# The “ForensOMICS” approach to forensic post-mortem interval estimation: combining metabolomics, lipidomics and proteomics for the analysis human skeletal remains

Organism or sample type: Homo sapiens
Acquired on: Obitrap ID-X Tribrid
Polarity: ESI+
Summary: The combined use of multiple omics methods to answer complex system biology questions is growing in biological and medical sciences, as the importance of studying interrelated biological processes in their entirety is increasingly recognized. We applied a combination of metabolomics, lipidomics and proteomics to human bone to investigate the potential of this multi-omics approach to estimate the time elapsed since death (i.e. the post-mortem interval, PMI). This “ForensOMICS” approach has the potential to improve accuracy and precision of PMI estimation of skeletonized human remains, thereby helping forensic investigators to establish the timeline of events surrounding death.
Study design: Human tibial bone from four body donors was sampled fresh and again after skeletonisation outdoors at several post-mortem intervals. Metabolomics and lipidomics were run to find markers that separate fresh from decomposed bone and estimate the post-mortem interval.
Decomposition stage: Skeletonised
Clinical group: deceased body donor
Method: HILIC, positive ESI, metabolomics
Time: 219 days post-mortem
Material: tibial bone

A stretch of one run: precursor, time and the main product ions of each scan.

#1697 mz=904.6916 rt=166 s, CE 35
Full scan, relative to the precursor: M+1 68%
Product m/z, norm. int. [%]
133.086, 100.0
265.734, 81.6
626.899, 66.8
368.452, 66.6

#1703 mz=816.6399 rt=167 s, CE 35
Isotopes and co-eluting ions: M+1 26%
Product m/z, norm. int. [%]
800.614, 100.0
222.819, 72.4
133.085, 65.2
765.491, 56.2
615.422, 55.8
89.059, 52.8
159.804, 51.1
293.835, 48.4
185.900, 47.5
233.914, 46.9
174.869, 43.9
118.996, 41.7
133.925, 36.1

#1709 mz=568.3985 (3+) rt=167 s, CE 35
Product m/z, norm. int. [%]
173.457, 100.0
173.466, 62.3
551.451, 50.8
934.260, 20.3
634.520, 18.0
426.890, 16.8
283.327, 16.8
177.112, 16.6
1018.319, 16.6
691.480, 16.0
527.409, 15.5
222.994, 15.3
441.795, 15.1
202.734, 15.0
384.775, 13.9
216.151, 13.6
212.749, 12.6
159.454, 12.5
144.519, 11.3

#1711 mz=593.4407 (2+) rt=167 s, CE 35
Product m/z, norm. int. [%]
133.086, 100.0
173.461, 81.5
147.364, 41.0
147.354, 40.5
177.112, 34.7
1024.229, 32.6
1108.749, 32.1
147.346, 31.0
147.374, 30.4
173.061, 28.8
275.680, 28.4
135.663, 28.3
147.383, 27.3
205.481, 24.9
171.819, 23.3
140.850, 22.8
128.147, 22.6
121.222, 20.5
123.971, 20.4
134.804, 19.2

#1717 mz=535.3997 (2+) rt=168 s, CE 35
Product m/z, norm. int. [%]
133.085, 100.0
173.459, 83.6
147.360, 62.2
147.350, 50.1
147.341, 49.0
471.797, 48.6
304.792, 38.2
640.669, 36.4
446.646, 35.3
177.112, 35.2
318.622, 33.5
600.678, 33.2
147.369, 32.9
396.511, 32.1
452.798, 31.8
340.042, 31.3
491.433, 30.4
196.372, 30.2
159.312, 29.8
127.777, 28.9
177.613, 27.1
186.684, 26.9
147.293, 26.4
155.506, 25.6
141.074, 24.9
142.270, 22.7
132.090, 22.1

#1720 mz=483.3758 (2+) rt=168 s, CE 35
Product m/z, norm. int. [%]
173.461, 100.0
133.086, 60.7
340.208, 21.0
283.174, 20.6
173.452, 17.1
177.112, 16.9
287.122, 14.7
221.138, 13.8
190.351, 13.0
126.908, 12.8
171.513, 12.7
245.513, 12.5
214.587, 12.1
208.432, 12.1
126.913, 10.9
184.535, 10.5
157.158, 10.3
133.559, 9.9
115.620, 8.8
108.275, 7.6
99.012, 7.5
109.955, 7.4
101.212, 7.0

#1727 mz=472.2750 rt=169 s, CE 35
Product m/z, norm. int. [%]
128.070, 100.0
437.762, 57.0
383.433, 51.1
304.816, 49.7
73.009, 48.3
69.053, 45.2
89.962, 43.6

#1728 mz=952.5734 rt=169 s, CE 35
Product m/z, norm. int. [%]
371.388, 100.0
535.597, 89.2
111.926, 61.6
143.837, 60.1
134.057, 59.8

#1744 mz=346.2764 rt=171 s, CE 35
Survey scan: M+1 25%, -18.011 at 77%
Product m/z, norm. int. [%]
93.036, 100.0
304.229, 72.9
75.026, 59.8
117.073, 33.3
286.220, 31.2
146.025, 26.4
256.902, 26.0
150.971, 25.5
67.099, 25.4
94.947, 24.0
115.041, 22.9
115.906, 22.4
120.074, 22.2

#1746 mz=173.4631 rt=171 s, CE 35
Product m/z, norm. int. [%]
147.356, 100.0
173.460, 92.8
147.364, 90.3
147.374, 66.3
147.337, 59.2
147.347, 53.5
52.355, 53.4
147.383, 53.0
52.125, 47.6
66.261, 47.0
123.082, 45.4
93.549, 45.4
69.124, 44.8
58.683, 44.4
55.264, 43.7
75.391, 43.3
59.292, 41.4
64.013, 40.8

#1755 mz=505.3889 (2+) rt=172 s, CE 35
Product m/z, norm. int. [%]
173.460, 100.0
133.085, 72.5
177.112, 36.8
221.138, 35.8
362.222, 18.7
901.512, 16.7
362.723, 15.9
808.371, 15.6
587.141, 14.9
521.821, 14.7
274.523, 14.0
713.889, 14.0
415.907, 13.8
459.281, 13.6
795.039, 13.4
835.305, 13.3
243.097, 13.3
377.113, 12.9
275.233, 12.8
470.307, 12.8
813.181, 12.8
274.505, 12.6
341.396, 12.1
296.384, 12.0
535.990, 11.9
162.460, 11.3
148.663, 11.1
120.123, 10.8
122.041, 9.5
105.591, 9.4
138.167, 9.2
130.867, 8.9
122.274, 8.6
108.385, 7.9
100.377, 6.9

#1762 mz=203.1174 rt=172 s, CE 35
Product m/z, norm. int. [%]
203.117, 100.0
85.039, 9.7
142.122, 9.3
125.095, 8.3
55.054, 7.8
132.044, 7.3
61.039, 5.5
89.034, 5.4
193.127, 4.7
111.882, 4.2
182.058, 4.2
53.999, 4.0

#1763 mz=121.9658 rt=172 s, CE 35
Product m/z, norm. int. [%]
82.052, 100.0
81.044, 81.5
94.048, 68.6
94.065, 34.9
95.060, 28.1

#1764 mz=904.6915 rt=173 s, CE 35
Product m/z, norm. int. [%]
306.971, 100.0
486.705, 97.9
276.782, 95.0
253.874, 94.0
510.690, 91.4
615.989, 89.1
317.358, 86.8
220.095, 86.7
220.109, 82.9
157.873, 82.5
133.086, 74.7
123.057, 67.3
142.998, 65.2
103.026, 54.4

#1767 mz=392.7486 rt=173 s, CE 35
Product m/z, norm. int. [%]
149.023, 100.0
97.916, 72.5
284.718, 69.1
285.137, 64.5
247.722, 57.6
100.958, 55.8
165.054, 53.7

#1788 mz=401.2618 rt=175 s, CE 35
Product m/z, norm. int. [%]
89.059, 100.0
133.086, 78.3
145.158, 29.7
319.869, 28.2
92.945, 25.9

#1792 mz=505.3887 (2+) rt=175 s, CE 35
Product m/z, norm. int. [%]
173.463, 100.0
133.085, 57.8
177.111, 37.9
362.219, 25.8
547.332, 20.9
221.137, 20.8
363.654, 14.6
362.722, 13.7
651.237, 13.5
171.645, 13.2
312.096, 13.0
280.172, 12.8
561.334, 12.8
385.367, 12.3
315.653, 11.1
490.277, 10.9
174.561, 10.7
125.925, 9.5
132.729, 9.3
107.441, 9.3
134.330, 8.6
112.206, 8.1
115.505, 7.7
104.167, 7.4

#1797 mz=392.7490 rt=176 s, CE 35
Product m/z, norm. int. [%]
149.023, 100.0
89.059, 66.3
150.026, 65.3
124.129, 65.2
366.838, 61.7
244.249, 61.3
151.027, 58.1
166.073, 58.1

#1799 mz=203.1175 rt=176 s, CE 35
Product m/z, norm. int. [%]
203.117, 100.0
132.044, 6.6
142.122, 6.5
186.115, 3.4
124.998, 3.3
157.049, 3.2
109.075, 3.1
82.969, 3.1
86.060, 3.0
80.968, 2.9
173.829, 2.8

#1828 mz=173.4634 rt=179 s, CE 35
Product m/z, norm. int. [%]
79.887, 100.0
51.057, 88.9
98.080, 86.5

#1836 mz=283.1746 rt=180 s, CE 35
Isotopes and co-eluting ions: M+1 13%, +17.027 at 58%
Product m/z, norm. int. [%]
173.460, 100.0
89.059, 79.9
171.683, 45.2
70.065, 38.8
149.502, 38.4
58.783, 38.2
89.513, 36.9
60.186, 36.4
81.597, 35.0
94.035, 34.1
77.658, 33.9

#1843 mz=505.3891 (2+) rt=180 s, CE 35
Product m/z, norm. int. [%]
173.459, 100.0
133.085, 59.9
177.112, 45.3
362.221, 20.3
564.237, 18.6
221.139, 15.1
547.331, 15.0
893.914, 14.9
202.571, 14.1
849.972, 13.5
199.125, 13.1
768.911, 12.9
608.385, 12.9
398.618, 12.8
538.328, 12.6
165.268, 12.0
182.190, 10.8
196.472, 10.8
112.562, 9.5
150.312, 8.9
116.133, 8.9
125.098, 8.6
104.519, 8.1
122.176, 8.0
104.958, 7.0

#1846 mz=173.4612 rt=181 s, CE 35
Product m/z, norm. int. [%]
147.359, 100.0
173.458, 95.4
147.351, 82.1
147.370, 59.7
147.341, 54.2
116.569, 50.9
96.794, 47.8
66.496, 46.0
87.232, 41.3
70.065, 40.6
77.463, 39.9
71.882, 37.0

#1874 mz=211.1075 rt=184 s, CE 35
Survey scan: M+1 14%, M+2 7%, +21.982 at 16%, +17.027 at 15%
Product m/z, norm. int. [%]
211.107, 100.0
165.102, 25.0
82.065, 19.8
70.065, 16.9
137.107, 16.4
114.055, 13.1
184.075, 9.7
131.142, 9.4
56.049, 9.4
118.099, 9.3
71.049, 9.3
131.147, 9.1
193.133, 9.1
111.960, 8.7
101.853, 7.8

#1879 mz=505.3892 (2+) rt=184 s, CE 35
Product m/z, norm. int. [%]
173.460, 100.0
133.085, 44.1
177.111, 33.2
221.138, 21.5
362.222, 12.6
334.465, 9.9
629.471, 8.7
635.386, 8.5
952.399, 8.4
507.680, 8.2
202.120, 8.2
360.226, 7.3
144.756, 6.6
150.308, 6.4
139.518, 6.4
130.053, 5.3
117.108, 5.3
99.384, 4.4

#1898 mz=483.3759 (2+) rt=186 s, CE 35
Product m/z, norm. int. [%]
133.085, 100.0
173.458, 54.2
177.111, 49.5
283.173, 43.5
833.325, 34.7
471.057, 33.2
344.717, 32.5
173.466, 31.7
211.357, 31.1
625.035, 29.7
177.535, 27.2
202.880, 26.4
156.683, 25.2
127.830, 23.8
146.757, 23.2
132.752, 21.9
166.332, 21.1
141.119, 20.4
118.212, 19.1
99.958, 18.2
103.540, 17.9
97.114, 17.4
99.903, 17.3
108.913, 16.8
107.671, 16.7

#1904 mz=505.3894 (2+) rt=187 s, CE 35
Product m/z, norm. int. [%]
173.458, 100.0
133.085, 91.6
362.222, 35.6
177.111, 33.0
595.885, 17.7
341.342, 17.4
221.138, 17.1
699.319, 16.7
942.381, 16.3
805.198, 15.5
169.819, 15.4
528.019, 15.1
133.080, 14.4
313.177, 14.3
310.958, 13.9
316.313, 13.6
163.865, 13.6
100.062, 12.9
150.616, 11.9
112.371, 10.8
117.508, 9.9
124.695, 9.6
105.330, 9.4
103.382, 9.2
110.233, 8.4
104.570, 8.3
99.025, 7.2

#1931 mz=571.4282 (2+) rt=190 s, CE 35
Product m/z, norm. int. [%]
173.461, 100.0
133.085, 59.8
177.112, 32.3
274.348, 11.1
117.091, 10.5
195.526, 10.3
134.089, 9.9
221.137, 9.9
375.690, 9.5
246.143, 9.2
338.071, 8.9
164.162, 8.7
240.746, 8.7
180.284, 8.5
241.869, 8.1
125.045, 7.9
140.943, 7.8
165.024, 7.7
121.089, 6.6
109.352, 6.5
114.279, 6.4
116.559, 6.4
107.105, 5.8
109.601, 5.6
110.786, 5.5

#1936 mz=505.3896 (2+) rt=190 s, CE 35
Product m/z, norm. int. [%]
173.459, 100.0
133.085, 61.6
177.112, 36.8
362.222, 32.1
221.138, 31.0
547.330, 24.1
173.468, 21.7
199.124, 13.5
102.067, 13.1
723.309, 12.8
587.719, 12.0
522.352, 11.8
285.989, 11.6
685.848, 11.2
640.820, 10.0
141.589, 9.6
208.553, 9.5
151.495, 9.4
119.256, 8.9
140.609, 8.4
134.517, 8.1
106.333, 6.1

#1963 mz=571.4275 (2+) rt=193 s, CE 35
Product m/z, norm. int. [%]
133.085, 100.0
221.137, 50.0
1140.487, 46.6
173.457, 45.0
177.112, 44.5
338.267, 39.4
243.151, 34.8
670.321, 34.4
520.074, 34.3
334.467, 33.4
545.404, 32.7
329.553, 32.0
199.124, 31.4
179.682, 30.0
173.922, 28.0
131.866, 26.1
147.688, 26.0
122.068, 24.0
121.858, 23.2
115.373, 21.9
112.971, 21.8
109.339, 21.2
118.343, 20.9
114.601, 19.0
107.106, 18.1

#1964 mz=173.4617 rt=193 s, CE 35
Product m/z, norm. int. [%]
76.092, 100.0
85.993, 95.8
74.011, 85.3

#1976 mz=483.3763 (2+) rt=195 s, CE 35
Product m/z, norm. int. [%]
133.085, 100.0
173.460, 70.0
283.175, 55.9
177.112, 46.3
147.371, 46.3
147.352, 43.9
147.362, 42.9
284.179, 30.7
199.125, 30.6
487.397, 29.8
147.344, 28.7
333.644, 28.1
216.509, 26.6
412.708, 25.8
340.709, 25.5
254.212, 25.4
942.411, 25.4
224.071, 25.2
222.227, 24.0
259.724, 23.3
147.381, 23.1
209.666, 21.7
122.708, 18.4
124.310, 16.6
117.662, 16.5
108.701, 15.8
109.140, 14.9
115.407, 14.8

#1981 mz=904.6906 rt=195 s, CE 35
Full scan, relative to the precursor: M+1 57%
Product m/z, norm. int. [%]
535.075, 100.0
826.231, 98.7
408.856, 96.6
177.112, 94.2
196.027, 91.0
270.824, 89.1
208.848, 86.7
215.090, 81.7
304.185, 79.9
138.091, 71.8
130.165, 63.2
98.021, 51.3

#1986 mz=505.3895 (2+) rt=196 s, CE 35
Product m/z, norm. int. [%]
173.461, 100.0
133.085, 64.5
177.111, 30.7
362.221, 23.6
221.138, 19.9
547.333, 14.6
366.147, 11.6
466.568, 11.1
102.067, 10.9
495.144, 10.5
362.724, 10.4
299.450, 10.2
177.613, 10.1
117.091, 9.1
180.258, 9.0
151.426, 8.1
143.072, 8.0
160.050, 7.5
124.470, 7.0
105.732, 6.9
112.999, 6.2
112.520, 6.0
113.504, 5.9
116.098, 5.8
106.546, 5.8

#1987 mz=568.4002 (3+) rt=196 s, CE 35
Product m/z, norm. int. [%]
173.457, 100.0
173.466, 68.1
551.450, 66.6
1603.172, 51.4
1249.555, 45.3
177.112, 41.3
823.859, 38.9
222.788, 36.6
562.695, 36.0
1197.415, 35.5
378.825, 32.8
316.850, 32.4
327.199, 32.0
476.668, 32.0
174.952, 30.6
219.738, 29.1
194.953, 27.0
158.118, 24.4
141.011, 23.6
139.943, 21.5

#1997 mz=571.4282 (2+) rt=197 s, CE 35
Product m/z, norm. int. [%]
173.461, 100.0
133.085, 63.9
177.112, 25.6
563.415, 19.5
428.763, 18.9
949.730, 15.7
221.138, 15.1
295.001, 11.3
1104.305, 11.3
514.450, 11.2
243.151, 10.7
630.931, 10.6
305.182, 10.2
701.525, 10.1
170.069, 9.9
635.387, 9.8
432.349, 9.7
162.655, 9.7
384.710, 9.6
206.040, 9.4
223.234, 9.2
137.686, 9.0
226.806, 9.0
226.888, 9.0
199.126, 8.7
200.722, 8.5
181.856, 8.1
197.514, 8.0
133.010, 7.9
133.217, 7.5
162.158, 7.4
163.671, 7.3
125.346, 7.3
117.091, 7.2
108.560, 7.1
161.535, 7.0

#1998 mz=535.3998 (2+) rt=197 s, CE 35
Product m/z, norm. int. [%]
173.459, 100.0
133.085, 23.2
177.111, 17.7
471.796, 13.8
921.681, 11.3
335.519, 10.7
758.030, 10.7
235.204, 10.5
479.677, 10.2
229.946, 10.2
494.512, 10.2
181.992, 9.9
186.784, 9.7
178.412, 8.4
132.665, 7.7
117.466, 7.6
141.630, 7.4
113.022, 7.4
106.138, 7.2
113.223, 6.7

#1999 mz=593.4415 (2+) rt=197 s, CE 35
Product m/z, norm. int. [%]
173.459, 100.0
133.085, 66.1
1066.107, 27.7
879.077, 27.6
230.639, 26.6
601.693, 26.0
1153.766, 24.9
1170.401, 24.7
734.085, 24.3
898.835, 21.7
710.856, 21.4
425.516, 20.5
563.002, 20.5
570.871, 20.0
279.333, 19.8
178.524, 18.7
135.997, 17.8
116.895, 16.3
131.738, 15.5
122.584, 14.6
120.041, 14.6
119.999, 13.9

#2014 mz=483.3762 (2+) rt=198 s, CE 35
Product m/z, norm. int. [%]
173.460, 100.0
133.085, 39.9
177.112, 15.6
340.210, 14.8
199.125, 11.8
830.518, 11.6
279.785, 11.5
365.554, 11.4
176.353, 11.1
563.836, 10.9
169.621, 10.7
198.945, 10.5
163.414, 10.2
172.402, 9.4
171.783, 9.1
148.210, 9.0
138.721, 8.6
160.206, 8.6
105.931, 8.3
107.112, 7.5
110.703, 7.2
107.328, 7.0
100.847, 6.6
99.915, 6.0

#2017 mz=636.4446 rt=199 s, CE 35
Product m/z, norm. int. [%]
89.059, 100.0
87.044, 58.8
133.085, 50.0
221.138, 45.6
320.292, 35.8
543.106, 32.4
151.135, 32.3
255.970, 31.8
454.214, 31.2
237.776, 29.4
117.090, 29.3
